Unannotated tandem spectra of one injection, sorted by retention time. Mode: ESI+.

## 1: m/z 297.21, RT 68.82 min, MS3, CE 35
{"masses": [75.8713, 209.2257, 210.1389, 237.1735, 238.1452, 242.1203, 251.1621, 252.0156, 255.2277, 269.1043, 270.1599, 279.1177],
 "heights": [3, 18, 4, 34, 19, 3, 10, 3, 8, 100, 11, 9]}

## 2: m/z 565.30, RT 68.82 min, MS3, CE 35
{"masses": [341.3719, 430.5137, 440.8343, 456.4490, 477.1966, 478.3273, 493.4732, 505.8080, 506.4523, 523.4717, 537.5889, 547.6824, 549.4097, 550.2745],
 "heights": [100, 2, 3, 4, 5, 6, 3, 3, 5, 5, 6, 7, 6, 3]}

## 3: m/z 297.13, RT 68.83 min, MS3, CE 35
{"masses": [204.1093, 209.1507, 210.1779, 223.1641, 227.2361, 237.1739, 238.1992, 251.2021, 253.1730, 255.2241, 267.1564, 269.1110, 270.2962, 279.1727],
 "heights": [3, 20, 4, 3, 2, 31, 19, 8, 3, 2, 2, 100, 12, 7]}

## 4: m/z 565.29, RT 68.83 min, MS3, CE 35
{"masses": [279.2804, 341.3626, 430.4005, 442.2878, 477.3089, 478.4313, 491.3578, 505.7833, 506.4889, 507.4558, 521.3841, 522.4805, 537.3930, 547.3833, 548.3742, 549.3779, 550.3432, 551.0895],
 "heights": [4, 100, 4, 3, 16, 4, 4, 7, 14, 11, 9, 5, 8, 13, 10, 6, 7, 6]}

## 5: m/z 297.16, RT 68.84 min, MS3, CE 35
{"masses": [166.1479, 209.1777, 210.0585, 223.1905, 224.0852, 237.1519, 238.0920, 239.1524, 242.1790, 251.1597, 252.1739, 255.2798, 256.2296, 269.1159, 270.2408, 279.1026],
 "heights": [4, 13, 12, 3, 2, 40, 36, 3, 2, 6, 10, 3, 3, 100, 26, 10]}

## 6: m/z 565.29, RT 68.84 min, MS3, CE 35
{"masses": [341.4919, 429.1108, 430.4217, 443.3755, 477.2930, 478.1505, 491.9465, 492.9057, 505.7667, 506.4306, 507.3798, 521.4031, 522.4778, 523.4877, 536.7493, 547.3141, 548.5854, 549.5817],
 "heights": [100, 11, 6, 19, 36, 18, 9, 7, 14, 30, 20, 7, 8, 12, 12, 12, 25, 12]}

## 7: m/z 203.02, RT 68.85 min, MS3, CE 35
{"masses": [91.0666, 114.8632, 128.9228, 132.9435, 142.9318, 147.0605, 157.0646, 159.9999, 160.9410, 171.1093, 175.0608, 188.0007],
 "heights": [19, 21, 6, 4, 44, 19, 7, 5, 23, 98, 100, 82]}

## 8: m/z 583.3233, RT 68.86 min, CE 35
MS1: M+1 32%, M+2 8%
{"masses": [209.1571, 269.2359, 297.1573, 298.1564, 299.2180, 341.3513, 461.3738, 510.4628, 524.3403, 539.4286, 555.3260, 565.2691, 566.3820],
 "heights": [2, 6, 100, 8, 8, 27, 2, 2, 2, 5, 3, 91, 12]}

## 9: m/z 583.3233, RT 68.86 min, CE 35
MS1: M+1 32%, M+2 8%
{"masses": [269.1362, 297.1723, 298.2334, 299.1785, 341.4119, 342.3871, 510.3637, 539.3002, 540.3763, 565.3447, 566.3100, 567.2880],
 "heights": [6, 100, 17, 10, 5, 2, 3, 6, 3, 40, 23, 2]}

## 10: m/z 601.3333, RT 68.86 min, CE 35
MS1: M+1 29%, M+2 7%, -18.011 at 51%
{"masses": [211.9342, 313.2182, 387.2630, 395.9634, 439.3522, 464.8146, 471.5422, 497.3692, 521.8124, 532.7964, 534.6565, 545.8708, 556.9294, 567.3660, 576.0035, 584.5561, 585.3997, 593.8803],
 "heights": [31, 64, 40, 34, 29, 33, 44, 29, 44, 37, 56, 64, 29, 64, 61, 81, 100, 96]}

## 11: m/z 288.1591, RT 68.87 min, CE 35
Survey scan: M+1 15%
{"masses": [151.9813, 203.0315],
 "heights": [3, 100]}

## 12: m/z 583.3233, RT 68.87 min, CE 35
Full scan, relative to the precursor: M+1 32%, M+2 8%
{"masses": [238.2693, 269.2138, 270.2272, 297.1893, 298.1956, 299.2256, 300.2172, 343.3624, 402.2311, 462.2264, 463.2855, 511.3625, 539.1017, 540.4216, 541.4959, 566.3194, 567.3626, 568.2889],
 "heights": [3, 5, 3, 89, 100, 32, 9, 7, 3, 10, 4, 6, 3, 13, 5, 71, 48, 6]}

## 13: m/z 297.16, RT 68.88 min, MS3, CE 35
{"masses": [209.1131, 210.0943, 237.2273, 238.2192, 251.2395, 252.3305, 255.1467, 269.1418, 270.1937, 279.5051],
 "heights": [22, 5, 37, 15, 10, 3, 4, 100, 2, 7]}

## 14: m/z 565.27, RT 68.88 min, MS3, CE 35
{"masses": [341.3257, 443.3206, 477.2200, 478.4133, 492.5460, 506.3475, 523.4437, 547.3785, 548.4338, 550.4050],
 "heights": [100, 3, 5, 3, 2, 4, 2, 4, 3, 2]}

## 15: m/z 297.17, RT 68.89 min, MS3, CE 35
{"masses": [209.0661, 210.0424, 237.0979, 238.0915, 241.1764, 251.1630, 255.2186, 269.1374, 270.0952, 279.2130],
 "heights": [24, 5, 35, 15, 2, 12, 3, 100, 18, 6]}

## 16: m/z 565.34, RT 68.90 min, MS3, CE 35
{"masses": [269.1488, 280.1924, 341.3583, 430.1970, 443.4581, 444.0836, 477.3174, 478.3912, 492.5145, 493.3038, 505.9332, 506.7086, 507.3971, 537.4390, 547.6340, 548.4664, 549.3566, 550.2224],
 "heights": [8, 8, 100, 9, 9, 6, 29, 18, 10, 11, 20, 8, 24, 9, 6, 8, 11, 11]}

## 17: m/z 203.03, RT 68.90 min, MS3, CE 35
{"masses": [114.9465, 117.0890, 127.0282, 132.8489, 142.8806, 147.1122, 159.9919, 161.0740, 171.0460, 174.9767, 188.0463],
 "heights": [13, 3, 3, 2, 63, 45, 79, 29, 100, 94, 35]}

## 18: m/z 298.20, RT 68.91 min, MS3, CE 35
{"masses": [197.2483, 208.9430, 210.0602, 211.0831, 225.1463, 237.1328, 238.0671, 239.1591, 240.2880, 252.1921, 255.1994, 256.2363, 269.1754, 270.2206, 271.1608, 280.3052, 282.1956, 283.9896],
 "heights": [6, 3, 13, 14, 3, 5, 48, 22, 4, 8, 4, 18, 4, 100, 23, 12, 4, 5]}

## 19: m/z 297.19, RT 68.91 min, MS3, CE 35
{"masses": [209.0960, 210.1316, 237.1400, 238.2808, 251.3452, 252.1140, 253.2059, 269.1876, 270.3044, 279.2784],
 "heights": [17, 10, 3, 7, 16, 19, 15, 99, 100, 40]}

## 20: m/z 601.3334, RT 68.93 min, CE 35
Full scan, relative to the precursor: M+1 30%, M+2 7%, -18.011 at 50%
{"masses": [269.0121, 393.1510, 421.3668, 436.8971, 438.8708, 447.5192, 450.2908, 454.2200, 475.0047, 516.1885, 517.7764, 543.6282, 553.0298, 556.4364, 565.5790, 583.4597, 584.3604, 585.4624],
 "heights": [24, 24, 21, 26, 21, 28, 19, 50, 50, 20, 24, 43, 67, 26, 43, 100, 91, 54]}

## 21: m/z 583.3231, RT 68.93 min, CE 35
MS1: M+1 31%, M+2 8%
{"masses": [209.2354, 269.1709, 297.1555, 298.1870, 299.2346, 300.3485, 342.4211, 402.1953, 403.3787, 430.1492, 510.2042, 511.4933, 539.5603, 540.5743, 565.3013, 566.2994, 567.1962, 568.4764],
 "heights": [3, 5, 100, 23, 14, 4, 10, 3, 3, 2, 3, 3, 3, 3, 44, 40, 3, 3]}

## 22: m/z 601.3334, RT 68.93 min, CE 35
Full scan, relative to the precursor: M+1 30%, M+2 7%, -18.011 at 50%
{"masses": [262.0681, 289.2943, 330.3077, 355.3589, 374.0432, 383.2407, 462.2753, 462.8998, 465.4494, 490.3555, 515.0682, 544.6638, 561.5280, 567.4526, 576.3989, 584.4849, 585.4014, 593.6313],
 "heights": [29, 14, 13, 16, 14, 49, 16, 24, 48, 18, 18, 24, 30, 15, 21, 17, 100, 15]}

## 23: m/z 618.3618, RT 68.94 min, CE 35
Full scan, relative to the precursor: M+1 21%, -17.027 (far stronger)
{"masses": [208.9659, 256.9727, 300.3555, 371.4446, 386.9859, 421.3403, 440.2831, 481.2522, 505.0963, 511.3745, 532.3749, 536.1987, 574.8846, 590.6368, 598.6084, 599.7302, 601.0466, 603.5555],
 "heights": [42, 26, 31, 8, 17, 22, 31, 34, 24, 36, 54, 41, 19, 27, 46, 100, 38, 65]}

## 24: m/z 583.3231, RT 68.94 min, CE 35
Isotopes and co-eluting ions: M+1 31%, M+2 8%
{"masses": [269.3087, 270.2592, 297.1678, 298.1503, 299.2221, 300.2521, 342.3920, 403.4354, 448.2614, 462.3641, 463.2564, 511.6061, 539.5353, 540.4747, 541.4960, 556.1981, 566.2949, 567.2825],
 "heights": [9, 4, 92, 100, 31, 9, 9, 6, 4, 19, 4, 6, 4, 18, 5, 6, 96, 77]}

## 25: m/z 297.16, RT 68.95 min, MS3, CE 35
{"masses": [203.9634, 209.1438, 210.1371, 237.1043, 238.1109, 239.1366, 251.1513, 252.0721, 253.1576, 255.1559, 267.2429, 269.1148, 270.2476, 279.2543, 280.0462],
 "heights": [2, 14, 3, 30, 25, 2, 9, 4, 4, 3, 4, 100, 14, 6, 3]}

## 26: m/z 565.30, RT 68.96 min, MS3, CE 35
{"masses": [341.4286, 430.4645, 443.6284, 462.9824, 477.3237, 478.2839, 492.6428, 505.3544, 506.3760, 507.3065, 521.4298, 523.3535, 537.4807, 547.3534, 548.3863, 549.8205],
 "heights": [100, 3, 3, 3, 15, 5, 2, 3, 9, 3, 2, 5, 3, 10, 5, 5]}

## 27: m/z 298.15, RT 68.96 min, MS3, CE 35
{"masses": [103.0195, 209.1564, 210.3376, 211.1136, 214.1387, 225.1654, 237.1990, 238.2834, 239.3039, 244.0617, 251.9847, 253.1429, 255.2785, 256.2344, 270.1606, 271.2429, 281.2024],
 "heights": [3, 3, 15, 5, 5, 14, 31, 24, 11, 2, 16, 21, 8, 7, 100, 41, 8]}

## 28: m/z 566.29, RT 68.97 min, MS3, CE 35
{"masses": [316.2142, 341.4363, 342.3665, 402.3528, 430.3595, 456.2203, 478.2874, 491.3453, 507.3030, 508.0969, 523.3605, 524.4600, 538.4739, 539.2346, 548.6347, 549.7098, 551.5863, 552.5390],
 "heights": [5, 43, 100, 7, 7, 8, 20, 8, 13, 6, 12, 7, 11, 7, 14, 7, 14, 9]}

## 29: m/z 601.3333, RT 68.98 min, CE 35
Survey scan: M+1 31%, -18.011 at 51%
{"masses": [183.9022, 282.1327, 329.1236, 379.3832, 398.4183, 422.1995, 424.1459, 471.2475, 525.5323, 531.4393, 552.2610, 556.3459, 557.3469, 565.0558, 582.9651, 584.0444, 584.6711, 587.1868],
 "heights": [11, 25, 21, 12, 17, 16, 18, 15, 31, 15, 32, 37, 48, 12, 99, 100, 70, 20]}

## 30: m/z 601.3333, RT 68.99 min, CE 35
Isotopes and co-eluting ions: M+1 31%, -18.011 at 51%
{"masses": [341.3213, 350.2287, 418.3692, 423.1019, 441.8861, 480.6554, 511.3254, 528.2543, 550.4651, 553.5117, 554.3791, 564.9457, 572.2464, 573.8053, 576.1575, 585.5146, 586.3182],
 "heights": [17, 6, 9, 7, 34, 15, 80, 100, 20, 17, 15, 42, 11, 18, 17, 67, 47]}

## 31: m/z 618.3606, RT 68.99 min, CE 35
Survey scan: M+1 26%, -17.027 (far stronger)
{"masses": [331.1073, 410.4491, 411.1010, 414.2534, 417.2578, 419.4224, 432.4796, 444.4921, 487.1992, 527.8278, 542.3868, 547.5180, 560.3313, 572.4728, 586.4594, 591.2365, 599.9442, 600.6093],
 "heights": [20, 14, 12, 14, 28, 19, 25, 17, 33, 18, 25, 17, 79, 15, 15, 30, 100, 15]}

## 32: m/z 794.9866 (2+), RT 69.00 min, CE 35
{"masses": [298.4592, 431.5633, 520.2703, 573.5370, 637.3523, 694.0943, 723.4548, 737.3931, 760.4809, 775.2006, 776.5950, 863.4855, 1256.6738, 1273.7667, 1274.5587, 1386.7654, 1474.0826, 1550.1310],
 "heights": [5, 5, 10, 9, 11, 23, 11, 100, 6, 20, 4, 7, 7, 54, 9, 40, 9, 5]}

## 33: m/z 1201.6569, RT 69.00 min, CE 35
{"masses": [505.7266, 1002.3800, 1160.9402],
 "heights": [41, 100, 27]}

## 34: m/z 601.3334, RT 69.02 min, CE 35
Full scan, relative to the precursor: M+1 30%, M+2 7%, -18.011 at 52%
{"masses": [197.1087, 278.2173, 378.1140, 381.3320, 462.0676, 462.7896, 470.2866, 474.2586, 492.2556, 494.3804, 509.5052, 512.3710, 516.4624, 537.7745, 556.1334, 583.3895, 584.2238, 592.6796],
 "heights": [11, 10, 18, 24, 27, 20, 18, 12, 37, 21, 13, 23, 10, 12, 19, 100, 96, 10]}

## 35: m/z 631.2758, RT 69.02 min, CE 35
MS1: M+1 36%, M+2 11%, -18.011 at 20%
{"masses": [462.2864, 478.2790, 479.6790, 480.3847, 581.3843, 595.2943, 599.3209, 613.1358],
 "heights": [17, 52, 4, 60, 100, 3, 77, 32]}

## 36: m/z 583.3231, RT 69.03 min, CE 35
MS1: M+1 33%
{"masses": [269.2310, 270.3154, 297.1953, 298.2220, 299.2001, 300.2884, 341.2975, 342.4037, 343.3459, 403.3487, 462.4921, 525.5024, 540.4378, 556.0712, 566.3163, 567.3579, 568.5057, 569.3759],
 "heights": [6, 6, 75, 85, 28, 12, 9, 14, 8, 22, 14, 7, 19, 6, 94, 100, 6, 7]}

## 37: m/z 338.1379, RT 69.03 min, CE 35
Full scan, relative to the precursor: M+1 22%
{"masses": [200.9968, 218.1480],
 "heights": [100, 4]}

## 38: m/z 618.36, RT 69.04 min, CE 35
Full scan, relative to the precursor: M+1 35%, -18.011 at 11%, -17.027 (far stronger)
{"masses": [281.3169, 286.0869, 303.1926, 361.7321, 369.4362, 411.1247, 432.3030, 461.4803, 469.7121, 472.4108, 496.6010, 560.2471, 582.9836, 586.2013, 600.1630, 602.8497],
 "heights": [46, 46, 32, 54, 49, 39, 24, 18, 44, 59, 32, 46, 18, 57, 91, 100]}

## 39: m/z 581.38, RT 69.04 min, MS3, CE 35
{"masses": [341.3467, 343.3045, 386.3182, 398.3424, 458.4363, 491.2835, 493.2808, 503.4167, 505.6100, 507.2932, 521.3636, 536.5949, 537.4654, 545.2047, 553.4670, 563.4396, 564.4149, 566.3899],
 "heights": [9, 8, 35, 22, 8, 10, 9, 8, 9, 11, 17, 12, 14, 8, 26, 92, 29, 100]}

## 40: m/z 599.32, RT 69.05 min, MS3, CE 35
{"masses": [230.3114, 296.2002, 304.2844, 391.5084, 418.3649, 430.4134, 449.1624, 476.2788, 494.4199, 527.2877, 537.4941, 555.4508, 571.3325, 581.4204, 582.4400, 584.4461],
 "heights": [3, 4, 5, 2, 21, 4, 4, 100, 3, 6, 5, 5, 22, 12, 20, 7]}

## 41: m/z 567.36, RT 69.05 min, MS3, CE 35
{"masses": [279.2665, 310.0851, 341.5283, 342.3773, 343.3665, 343.9885, 357.1877, 433.5026, 443.2477, 457.5717, 466.6661, 480.4935, 494.4140, 508.3105, 524.5792, 539.3054, 549.2905, 551.3746],
 "heights": [5, 5, 25, 33, 100, 4, 3, 3, 5, 13, 6, 3, 14, 10, 3, 8, 24, 4]}

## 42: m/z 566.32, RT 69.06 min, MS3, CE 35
{"masses": [237.6950, 254.9894, 279.1675, 341.5676, 342.4316, 430.0884, 434.5014, 455.8114, 503.6476, 507.8610, 521.2401, 539.5308, 548.2877, 551.3303],
 "heights": [14, 10, 13, 19, 100, 30, 12, 10, 8, 3, 18, 12, 19, 18]}

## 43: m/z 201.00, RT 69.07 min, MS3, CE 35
{"masses": [114.9407, 143.0191, 159.0342, 161.0805, 170.9000, 172.9392],
 "heights": [7, 55, 8, 8, 100, 51]}

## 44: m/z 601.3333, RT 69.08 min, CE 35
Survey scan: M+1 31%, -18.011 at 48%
{"masses": [287.1176, 341.2230, 353.2723, 405.3763, 463.2913, 466.1234, 478.3669, 481.1874, 515.3350, 536.8422, 538.4557, 557.1870, 565.0552, 572.4316, 582.5090, 583.2557, 584.0085, 591.7798],
 "heights": [5, 26, 7, 7, 11, 6, 6, 6, 11, 27, 12, 7, 21, 10, 100, 96, 8, 7]}

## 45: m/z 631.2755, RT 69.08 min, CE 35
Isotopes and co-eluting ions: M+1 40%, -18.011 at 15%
{"masses": [462.3409, 478.3077, 479.6993, 480.3920, 581.3491, 595.4954, 599.2762, 612.6229, 613.2418],
 "heights": [14, 44, 3, 52, 100, 3, 80, 4, 19]}

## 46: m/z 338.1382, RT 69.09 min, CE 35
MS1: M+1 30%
{"masses": [120.9832, 201.0128, 218.1448],
 "heights": [3, 100, 3]}

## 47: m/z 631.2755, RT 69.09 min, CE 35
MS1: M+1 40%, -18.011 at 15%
{"masses": [463.3301, 478.3475, 479.2889, 480.3396, 481.3859, 581.3252, 582.3699, 595.7867, 596.5204, 599.4084, 600.3621, 613.1906, 614.1982],
 "heights": [11, 11, 31, 14, 44, 12, 100, 3, 4, 11, 74, 4, 18]}

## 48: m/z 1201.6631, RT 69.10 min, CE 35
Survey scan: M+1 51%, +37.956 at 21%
{"masses": [564.8000, 591.1335, 696.8596, 770.3392, 1023.3921, 1061.0728, 1102.3551],
 "heights": [57, 80, 14, 66, 76, 81, 100]}

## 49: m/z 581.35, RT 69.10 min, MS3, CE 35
{"masses": [260.4791, 341.0545, 370.3661, 381.1919, 386.1796, 398.4501, 400.4183, 430.1642, 434.6046, 446.1247, 508.2991, 521.4676, 536.8265, 545.3414, 553.3415, 563.3454, 564.2907, 566.3036],
 "heights": [5, 5, 6, 6, 32, 6, 5, 10, 8, 5, 7, 15, 12, 5, 28, 65, 21, 100]}

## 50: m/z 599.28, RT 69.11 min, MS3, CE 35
{"masses": [267.2345, 296.2987, 321.9403, 372.4662, 405.1823, 416.5970, 418.3879, 458.3937, 476.2477, 482.4040, 494.5687, 527.4394, 540.0367, 555.5247, 571.5801, 581.2643, 582.6389, 584.3038],
 "heights": [27, 41, 9, 5, 4, 17, 7, 5, 100, 8, 10, 26, 4, 22, 48, 34, 12, 5]}

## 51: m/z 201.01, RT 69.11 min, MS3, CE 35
{"masses": [114.8804, 142.9530, 158.9244, 171.0020, 173.0734],
 "heights": [13, 57, 10, 100, 50]}

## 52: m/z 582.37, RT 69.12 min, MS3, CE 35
{"masses": [343.2540, 344.2097, 386.2133, 387.3539, 399.0752, 401.4709, 431.2798, 450.1718, 494.3816, 511.2999, 522.3467, 537.4890, 546.3740, 552.4390, 554.4520, 564.3777, 565.3582, 567.4371],
 "heights": [12, 13, 13, 30, 31, 18, 10, 9, 17, 10, 24, 12, 10, 18, 46, 88, 23, 100]}

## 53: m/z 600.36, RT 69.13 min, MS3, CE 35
{"masses": [295.7055, 313.2432, 334.4421, 401.1339, 418.7906, 419.4333, 435.3417, 459.5302, 476.2996, 477.2543, 527.4330, 528.5847, 538.5682, 556.2261, 571.6878, 572.4874, 582.7630, 583.4880],
 "heights": [14, 4, 6, 5, 12, 29, 5, 10, 28, 100, 8, 8, 5, 8, 17, 27, 15, 15]}

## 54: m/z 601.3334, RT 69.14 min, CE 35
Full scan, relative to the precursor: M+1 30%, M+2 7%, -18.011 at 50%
{"masses": [267.2117, 387.0974, 394.0986, 403.3215, 419.2335, 462.3853, 463.2975, 477.3464, 482.7225, 488.3753, 502.2557, 514.5423, 515.2958, 557.4184, 565.2479, 582.3633, 583.2834, 585.3016],
 "heights": [6, 5, 6, 7, 10, 8, 15, 5, 6, 10, 7, 8, 20, 7, 22, 54, 100, 9]}

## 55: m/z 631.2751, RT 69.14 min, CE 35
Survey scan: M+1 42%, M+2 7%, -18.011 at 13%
{"masses": [462.3578, 478.3112, 480.3193, 581.3516, 599.2771, 612.3021, 613.1228],
 "heights": [17, 42, 50, 100, 77, 2, 23]}

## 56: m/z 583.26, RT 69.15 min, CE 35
{"masses": [269.1949, 297.1727, 299.2109, 341.4205, 402.4184, 539.5131, 555.2088, 565.3552, 566.3836],
 "heights": [3, 40, 4, 37, 8, 3, 2, 100, 5]}

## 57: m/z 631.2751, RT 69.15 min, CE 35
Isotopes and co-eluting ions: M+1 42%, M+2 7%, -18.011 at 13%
{"masses": [462.3181, 463.3121, 478.3519, 479.2935, 480.3125, 481.2654, 581.4216, 582.3627, 583.0287, 599.5432, 600.3758, 613.2158, 614.1010],
 "heights": [5, 11, 15, 35, 20, 46, 13, 100, 3, 20, 64, 6, 19]}

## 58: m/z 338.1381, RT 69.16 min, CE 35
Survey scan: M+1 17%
{"masses": [120.8985, 134.9668, 201.0061],
 "heights": [2, 2, 100]}

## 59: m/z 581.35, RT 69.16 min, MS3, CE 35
{"masses": [341.1302, 370.2648, 386.2891, 398.2656, 429.9678, 448.2883, 493.2403, 521.4265, 522.3755, 535.2758, 536.4522, 537.4247, 545.4667, 551.2134, 553.3191, 563.3430, 564.3297, 566.3571],
 "heights": [12, 8, 48, 15, 14, 9, 14, 26, 8, 8, 13, 12, 15, 9, 65, 100, 27, 94]}

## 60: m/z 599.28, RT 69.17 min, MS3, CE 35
{"masses": [267.1951, 296.2649, 304.3903, 313.2787, 372.2957, 403.1528, 418.2612, 430.4884, 449.4273, 458.3359, 476.2936, 526.5381, 537.5090, 555.4407, 571.3672, 581.4385, 582.4736, 584.2783],
 "heights": [3, 3, 5, 3, 3, 3, 36, 2, 4, 2, 100, 5, 6, 4, 31, 11, 10, 6]}

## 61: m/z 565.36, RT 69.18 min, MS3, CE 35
{"masses": [341.3412, 421.1365, 477.4213, 506.4305, 547.3726],
 "heights": [100, 3, 5, 2, 6]}

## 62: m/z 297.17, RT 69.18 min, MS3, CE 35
{"masses": [209.0311, 210.1059, 237.0314, 238.2015, 251.2214, 253.2102, 255.2740, 269.1495, 279.0191],
 "heights": [13, 5, 31, 7, 5, 4, 2, 100, 9]}

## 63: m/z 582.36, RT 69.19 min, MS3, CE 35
{"masses": [370.7124, 381.3511, 387.3395, 398.2751, 430.6105, 486.2720, 492.3356, 504.3013, 522.3834, 528.3235, 536.1155, 537.2726, 538.8951, 546.2336, 554.4315, 564.3378, 565.4763, 567.3722],
 "heights": [11, 11, 40, 15, 10, 9, 14, 14, 28, 11, 11, 14, 18, 9, 43, 100, 29, 89]}

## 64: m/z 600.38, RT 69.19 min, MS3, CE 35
{"masses": [267.2982, 314.4227, 405.9626, 418.3983, 419.2227, 431.5651, 435.4573, 458.6045, 476.2571, 477.3983, 512.0536, 527.2744, 540.5145, 556.6763, 572.3962, 582.2899, 583.4564, 585.5001],
 "heights": [8, 5, 3, 6, 12, 3, 8, 3, 32, 100, 3, 5, 3, 4, 15, 4, 15, 16]}

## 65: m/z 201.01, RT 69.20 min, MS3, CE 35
{"masses": [115.0224, 117.1480, 143.0221, 159.0621, 170.9637, 173.0915, 184.1503],
 "heights": [23, 5, 74, 17, 100, 73, 2]}

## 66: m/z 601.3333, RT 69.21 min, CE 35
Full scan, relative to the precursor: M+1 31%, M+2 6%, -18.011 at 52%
{"masses": [229.2844, 309.1234, 340.6801, 341.3620, 349.0941, 350.9335, 351.7600, 462.2771, 463.2386, 464.1884, 476.4368, 514.5494, 515.3528, 516.3363, 565.2106, 582.3864, 583.3642, 591.7006],
 "heights": [8, 9, 12, 20, 7, 6, 10, 15, 15, 8, 6, 6, 15, 8, 16, 67, 100, 5]}

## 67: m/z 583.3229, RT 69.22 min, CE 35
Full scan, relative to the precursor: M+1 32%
{"masses": [297.1528, 299.2836, 341.3456, 402.2659, 539.3423, 565.2748, 566.4306],
 "heights": [28, 3, 33, 4, 2, 100, 3]}

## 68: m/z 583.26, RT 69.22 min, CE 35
{"masses": [297.1960, 299.2410, 341.4158, 402.2269, 523.9642, 540.3672, 565.2937, 566.3831],
 "heights": [37, 2, 32, 4, 2, 3, 100, 5]}

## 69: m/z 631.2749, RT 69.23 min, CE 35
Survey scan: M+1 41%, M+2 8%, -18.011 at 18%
{"masses": [462.4995, 463.3698, 478.2990, 479.3331, 480.3154, 481.3707, 571.2624, 581.5585, 582.3878, 583.2181, 599.2625, 600.2975, 613.1938, 614.1894],
 "heights": [5, 13, 19, 33, 18, 43, 3, 26, 100, 3, 11, 68, 8, 24]}

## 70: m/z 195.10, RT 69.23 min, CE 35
{"masses": [135.1068, 162.9442, 167.0858],
 "heights": [2, 100, 6]}

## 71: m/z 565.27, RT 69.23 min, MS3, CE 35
{"masses": [341.3472, 547.3699],
 "heights": [100, 3]}

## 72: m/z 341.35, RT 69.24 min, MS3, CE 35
{"masses": [81.3370, 102.9932, 109.1640, 110.6524, 123.1522, 128.9659, 134.9804, 136.9366, 142.3008, 201.4280, 211.0841, 223.5946, 246.9547, 267.0691, 285.3207, 323.5358],
 "heights": [14, 19, 24, 31, 43, 18, 38, 50, 9, 58, 32, 100, 47, 34, 12, 39]}

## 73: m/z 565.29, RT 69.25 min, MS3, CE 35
{"masses": [341.3064, 477.4532, 506.4594, 547.3656],
 "heights": [100, 2, 3, 3]}

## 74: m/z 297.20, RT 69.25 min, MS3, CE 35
{"masses": [209.1470, 210.0872, 222.9980, 237.1533, 238.1181, 251.1273, 253.1358, 255.3156, 267.2183, 269.2133, 279.3396],
 "heights": [13, 4, 3, 43, 6, 7, 7, 4, 3, 100, 4]}

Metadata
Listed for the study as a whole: food metagenome, blank sample
Mass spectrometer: LTQ-FT (Thermo Fisher Scientific)
This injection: food: Pork sausage Vienna; organism: food metagenome
Project: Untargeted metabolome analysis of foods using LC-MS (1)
